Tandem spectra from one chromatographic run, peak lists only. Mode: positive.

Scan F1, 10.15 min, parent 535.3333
  363.1721(1.00)
  307.1093(0.45)
  419.2360(0.38)
  497.2802(0.34)
  364.1743(0.24)
  251.0457(0.18)
  282.2794(0.15)
  420.2370(0.13)
  475.2948(0.10)
  299.3078(0.09)
  281.2966(0.06)
  441.2137(0.06)
  498.2816(0.06)
  457.3442(0.05)
  308.1109(0.05)
  476.3113(0.03)
  132.1024(0.03)
  458.3613(0.03)
  252.0499(0.03)
  98.9862(0.02)
  85.0280(0.02)
  280.1279(0.02)
  300.3149(0.02)
  254.1525(0.02)
  437.2484(0.02)
  495.2662(0.02)
  421.2428(0.02)
  515.4366(0.02)
  97.0644(0.02)
  451.0692(0.02)
  109.0275(0.02)
  179.0651(0.02)
  279.0679(0.02)
  147.1142(0.02)
  124.0467(0.02)
  252.1314(0.02)

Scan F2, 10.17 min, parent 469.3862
  469.3859(1.00)
  142.9367(0.05)
  260.1636(0.03)
  232.1274(0.03)
  129.0623(0.02)
  391.3199(0.02)
  204.1037(0.02)
  89.0594(0.02)
  191.1786(0.02)
  281.2047(0.02)
  193.0772(0.01)
  211.2078(0.01)
  115.8376(0.01)
  160.9500(0.01)
  99.0410(0.01)
  213.1132(0.01)
  137.1290(0.01)
  182.0795(0.01)
  241.1056(0.01)
  247.0673(0.01)
  314.2097(0.01)
  337.2296(0.01)

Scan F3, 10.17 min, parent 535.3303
  363.1707(1.00)
  307.1086(0.36)
  419.2336(0.32)
  497.2783(0.32)
  251.0455(0.19)
  282.2783(0.15)
  364.1752(0.13)
  308.1133(0.07)
  475.2973(0.07)
  498.2843(0.06)
  420.2410(0.06)
  441.2148(0.04)
  299.3047(0.03)
  443.3547(0.02)
  281.2984(0.02)
  533.4191(0.02)
  476.3058(0.02)
  251.0774(0.02)
  533.3800(0.02)
  309.1071(0.02)
  90.0921(0.01)
  495.2453(0.01)
  147.1125(0.01)
  381.1840(0.01)
  535.3299(0.01)
  198.0793(0.01)
  382.1839(0.01)
  433.1187(0.01)
  291.1545(0.01)
  420.9227(0.01)
  421.2411(0.01)

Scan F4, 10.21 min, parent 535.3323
  363.1709(1.00)
  497.2782(0.43)
  307.1086(0.43)
  419.2333(0.33)
  364.1735(0.21)
  251.0470(0.15)
  475.2979(0.10)
  282.2795(0.10)
  420.2403(0.10)
  308.1125(0.08)
  498.2822(0.07)
  441.2176(0.05)
  457.3460(0.04)
  299.3048(0.04)
  252.0461(0.03)
  281.2940(0.03)
  365.1812(0.03)
  309.1181(0.02)
  283.2805(0.02)
  381.1859(0.02)
  476.2955(0.02)
  458.3523(0.01)
  414.3224(0.01)
  442.2212(0.01)
  457.7675(0.01)
  317.1495(0.01)
  421.2401(0.01)
  533.4188(0.01)
  310.1514(0.01)

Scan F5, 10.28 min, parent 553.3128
  363.1726(1.00)
  419.2347(0.39)
  307.1095(0.33)
  551.6339(0.29)
  364.1781(0.16)
  251.0457(0.12)
  296.2618(0.11)
  282.2812(0.09)
  260.1627(0.09)
  420.2338(0.08)
  477.3032(0.07)
  308.1112(0.06)
  551.3654(0.05)
  475.2994(0.05)
  124.1206(0.05)
  497.2820(0.05)
  550.6336(0.04)
  269.2075(0.04)
  151.1016(0.04)
  299.3083(0.03)
  476.3006(0.03)
  419.2867(0.03)
  195.1015(0.03)
  273.2654(0.03)
  179.1053(0.03)
  297.1351(0.03)
  123.0425(0.03)
  170.0839(0.03)
  243.9542(0.03)
  300.3133(0.03)
  95.0876(0.03)
  134.1042(0.03)
  139.1126(0.03)
  161.1160(0.03)
  252.0390(0.03)
  288.1915(0.03)

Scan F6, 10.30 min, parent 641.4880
  233.1887(1.00)
  102.0541(0.35)
  641.4858(0.23)
  234.1918(0.22)
  391.2963(0.21)
  334.2381(0.17)
  392.2964(0.10)
  264.1233(0.10)
  260.1631(0.05)
  335.2418(0.05)
  222.1075(0.03)
  235.1978(0.03)
  135.1014(0.03)
  159.1158(0.03)
  104.0617(0.02)
  181.1293(0.02)
  639.9446(0.02)
  541.4377(0.02)
  263.0951(0.02)
  319.1464(0.02)
  325.1651(0.02)
  115.0779(0.02)
  221.0786(0.02)
  539.9182(0.02)
  135.0799(0.02)
  250.0780(0.02)
  314.1960(0.02)
  341.2313(0.02)
  445.3665(0.02)
  109.0998(0.02)
  163.1065(0.02)
  281.1680(0.02)
  308.0234(0.02)
  137.0555(0.02)
  217.1727(0.02)
  307.1149(0.02)

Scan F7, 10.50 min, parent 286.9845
  175.0629(1.00)
  186.0532(0.57)
  188.0691(0.39)
  147.0643(0.20)
  146.0640(0.18)
  174.0526(0.17)
  147.1256(0.17)
  172.0663(0.16)
  156.0642(0.15)
  187.0582(0.14)
  202.0880(0.14)
  150.1406(0.13)
  176.0677(0.12)
  105.0712(0.12)
  175.1407(0.12)
  135.1068(0.12)
  183.0665(0.10)
  109.0523(0.10)
  214.0913(0.10)
  185.0956(0.09)
  212.1076(0.09)
  150.1021(0.09)

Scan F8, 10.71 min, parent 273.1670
  273.1644(1.00)
  175.0643(0.13)
  189.0774(0.11)
  159.0652(0.09)
  186.0565(0.09)
  163.1142(0.09)
  123.0792(0.08)
  230.1419(0.08)
  172.0771(0.07)
  188.0723(0.07)
  110.1036(0.06)
  232.0492(0.06)
  131.0855(0.06)
  159.1158(0.05)

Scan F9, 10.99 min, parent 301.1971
  301.1988(1.00)
  241.2422(0.08)
  125.0588(0.07)
  199.1420(0.07)
  195.1369(0.06)
  112.0398(0.06)
  114.0536(0.06)

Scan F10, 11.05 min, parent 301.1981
  301.1993(1.00)
  159.1276(0.07)
  299.2148(0.07)
  118.0712(0.06)
  117.0735(0.05)

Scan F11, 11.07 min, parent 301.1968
  301.1963(1.00)
  241.2395(0.10)
  159.1170(0.10)
  255.1532(0.08)
  185.1364(0.06)
  167.0688(0.06)
  107.0848(0.06)
  200.0671(0.06)
  216.0977(0.06)
  159.0642(0.06)
  117.0675(0.05)
  208.1005(0.05)

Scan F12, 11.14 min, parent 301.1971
  301.1968(1.00)
  148.0762(0.07)
  146.0585(0.07)
  131.0840(0.06)
  241.2328(0.06)
  120.0830(0.05)
  169.0487(0.05)

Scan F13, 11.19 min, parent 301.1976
  301.1979(1.00)
  240.2299(0.09)
  87.0433(0.06)
  183.1798(0.05)
  174.0553(0.05)
  105.0326(0.05)
  197.1123(0.05)
  203.0407(0.05)

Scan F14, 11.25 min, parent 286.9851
  186.0529(1.00)
  175.0605(0.78)
  146.0626(0.40)
  176.0619(0.21)
  188.0769(0.21)
  240.2283(0.19)
  147.0668(0.18)
  187.0579(0.17)
  159.0680(0.14)
  135.1124(0.14)
  285.3358(0.13)
  186.0738(0.13)
  177.0653(0.12)
  187.1944(0.12)
  202.0899(0.11)

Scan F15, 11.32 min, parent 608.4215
  608.4206(1.00)
  525.8954(0.25)
  543.9025(0.15)
  529.8884(0.11)
  526.8958(0.09)
  561.9181(0.07)
  527.9005(0.06)
  547.9025(0.06)
  300.9156(0.06)
  528.8942(0.05)
  523.9050(0.05)
  544.9120(0.05)
  545.9082(0.05)
  530.8929(0.04)
  177.0874(0.04)
  355.9250(0.04)
  606.3703(0.03)
  281.1707(0.03)
  526.5294(0.03)
  524.8923(0.03)
  442.8782(0.03)
  153.0523(0.02)
  419.2834(0.02)
  209.0762(0.02)
  210.0812(0.02)
  423.1808(0.02)
  305.2470(0.02)
  314.9307(0.02)
  320.1880(0.02)
  343.2467(0.02)
  417.1777(0.02)
  460.8858(0.02)
  307.1507(0.02)
  328.1897(0.02)
  433.3322(0.02)
  206.0593(0.02)

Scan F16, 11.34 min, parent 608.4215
  608.4186(1.00)
  525.8968(0.73)
  526.8961(0.34)
  527.9010(0.34)
  529.8884(0.23)
  543.9077(0.19)
  355.9307(0.17)
  544.9129(0.14)
  545.9025(0.11)
  562.9222(0.10)
  318.9228(0.09)
  423.8690(0.08)
  547.9006(0.08)
  530.8934(0.08)
  528.8962(0.07)
  405.3053(0.07)
  561.9070(0.07)
  405.2288(0.07)
  606.9001(0.07)
  307.2144(0.07)
  260.1666(0.06)
  371.1691(0.06)
  121.0614(0.06)
  355.2473(0.05)
  179.1010(0.05)
  247.1642(0.05)
  546.8989(0.05)
  317.3209(0.05)
  332.9443(0.05)
  421.2170(0.05)
  205.0776(0.05)
  306.2466(0.05)
  139.0515(0.04)
  237.1086(0.04)
  339.3409(0.04)
  127.1169(0.04)

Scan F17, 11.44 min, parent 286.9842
  186.0549(1.00)
  175.0625(0.97)
  174.0550(0.37)
  188.0669(0.33)
  187.0545(0.16)
  86.0954(0.15)
  146.0583(0.12)
  210.0835(0.11)
  201.0687(0.10)
  175.0120(0.10)
  176.0670(0.10)
  100.0794(0.10)
  159.0681(0.10)
  214.1258(0.10)
  241.2326(0.10)
  269.1766(0.09)

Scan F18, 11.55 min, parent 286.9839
  175.0600(1.00)
  186.0563(0.71)
  187.0520(0.45)
  147.0666(0.29)
  222.1166(0.26)
  92.0496(0.22)
  172.0957(0.22)
  157.0432(0.21)
  285.2957(0.19)
  133.0504(0.18)
  189.0752(0.17)
  172.0772(0.16)
  123.0408(0.16)
  188.0636(0.15)

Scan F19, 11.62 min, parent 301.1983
  301.1976(1.00)
  91.0554(0.07)
  299.3455(0.06)
  212.2405(0.05)
  128.0357(0.05)

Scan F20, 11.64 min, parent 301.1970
  301.1971(1.00)
  123.0847(0.08)
  101.0249(0.05)
  81.0728(0.05)
  137.1053(0.05)
  198.0907(0.05)
  137.0426(0.04)
  240.2263(0.04)

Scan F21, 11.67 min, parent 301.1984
  301.1985(1.00)
  255.1499(0.07)
  175.0351(0.07)
  240.2304(0.07)
  117.0680(0.07)
  147.0610(0.06)
  158.0833(0.06)
  171.0980(0.06)
  193.0845(0.06)
  184.1445(0.06)
  209.0723(0.05)

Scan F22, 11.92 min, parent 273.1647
  273.1654(1.00)
  232.0602(0.33)
  159.0647(0.09)
  97.0641(0.07)
  159.1909(0.06)
  233.0646(0.05)
  271.3215(0.05)
  171.1033(0.05)

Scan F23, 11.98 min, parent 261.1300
  175.0606(1.00)
  261.1264(0.50)
  188.0741(0.32)
  176.0692(0.14)

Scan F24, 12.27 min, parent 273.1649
  273.1640(1.00)
  232.0594(0.33)
  175.0572(0.06)
  184.9560(0.05)

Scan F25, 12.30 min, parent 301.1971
  301.1976(1.00)
  255.1563(0.11)
  79.0540(0.07)
  183.1709(0.06)
  240.2354(0.06)
  131.0835(0.05)

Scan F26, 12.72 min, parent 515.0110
  186.9953(1.00)
  104.9924(0.54)
  268.9995(0.51)
  187.9994(0.05)
  270.0033(0.05)
  105.9960(0.02)
  188.9993(0.01)
  106.9973(0.01)

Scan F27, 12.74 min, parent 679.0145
  268.9976(1.00)
  186.9944(0.38)
  104.9926(0.14)
  433.0037(0.13)
  270.0008(0.06)
  351.0032(0.04)
  271.0035(0.03)
  188.0004(0.02)
  210.0482(0.02)
  515.0084(0.02)
  352.9763(0.01)

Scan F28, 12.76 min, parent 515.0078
  186.9944(1.00)
  104.9918(0.65)
  268.9975(0.42)
  187.9992(0.04)
  270.0023(0.03)
  105.9953(0.02)
  271.0052(0.01)

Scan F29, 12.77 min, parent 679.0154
  268.9973(1.00)
  186.9948(0.45)
  433.0057(0.18)
  104.9920(0.15)
  270.0010(0.09)
  351.0026(0.06)
  210.0501(0.04)
  515.0109(0.03)
  188.0013(0.02)
  228.9835(0.02)
  244.9587(0.02)
  434.0079(0.02)
  105.9946(0.02)
  176.0670(0.01)
  134.0180(0.01)
  352.9772(0.01)
  348.8972(0.01)
  352.0022(0.01)
  271.9739(0.01)
  299.9584(0.01)
  284.9695(0.01)
  271.0056(0.01)
  254.0429(0.01)
  188.9676(0.01)

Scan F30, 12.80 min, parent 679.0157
  268.9975(1.00)
  186.9938(0.35)
  433.0066(0.12)
  104.9922(0.10)
  270.0004(0.09)
  351.0021(0.06)
  210.0504(0.02)
  187.9994(0.01)
  271.0021(0.01)
  176.0663(0.01)
  228.9803(0.01)
  434.0141(0.01)
  352.9768(0.01)
  352.0026(0.01)

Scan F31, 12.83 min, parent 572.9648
  186.9946(1.00)
  268.9966(0.71)
  244.9532(0.43)
  104.9915(0.32)
  164.0282(0.19)
  246.9498(0.17)
  162.0494(0.14)
  167.0056(0.07)
  210.0474(0.05)
  269.9991(0.05)
  328.0368(0.04)
  327.0498(0.04)
  245.9591(0.04)
  411.2400(0.04)
  228.9860(0.04)
  246.9276(0.04)
  144.9830(0.03)
  163.0518(0.03)
  184.8877(0.03)
  149.9939(0.03)
  187.9984(0.03)
  192.0351(0.03)
  566.4091(0.03)
  182.0601(0.03)
  164.9462(0.03)
  108.8912(0.03)
  134.0200(0.03)
  245.2197(0.03)
  303.9967(0.03)
  348.9836(0.03)
  309.8906(0.02)
  485.1139(0.02)
  80.9522(0.02)
  354.9082(0.02)
  123.0406(0.02)
  163.0316(0.02)

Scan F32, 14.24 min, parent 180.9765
  98.9748(1.00)
  102.9687(0.13)
  122.9517(0.11)
  140.9594(0.09)
  138.0580(0.08)
  99.9754(0.07)
  121.0667(0.06)
  152.0451(0.06)
  72.0821(0.06)
  98.9520(0.06)
  107.9602(0.06)
  112.9666(0.06)
  129.9654(0.06)
  138.9658(0.06)
  134.0989(0.06)
  91.0542(0.05)
  95.0477(0.05)
  178.0302(0.05)
  110.9543(0.05)

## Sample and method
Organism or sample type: Pseudomonas aeruginosa
Mass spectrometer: impact
Time: 72 h
Medium: SDSU artificial sputum medium
Strain: PAO1
Porcine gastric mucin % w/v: 2
Setting: static 24-well plate, 37 C
Project: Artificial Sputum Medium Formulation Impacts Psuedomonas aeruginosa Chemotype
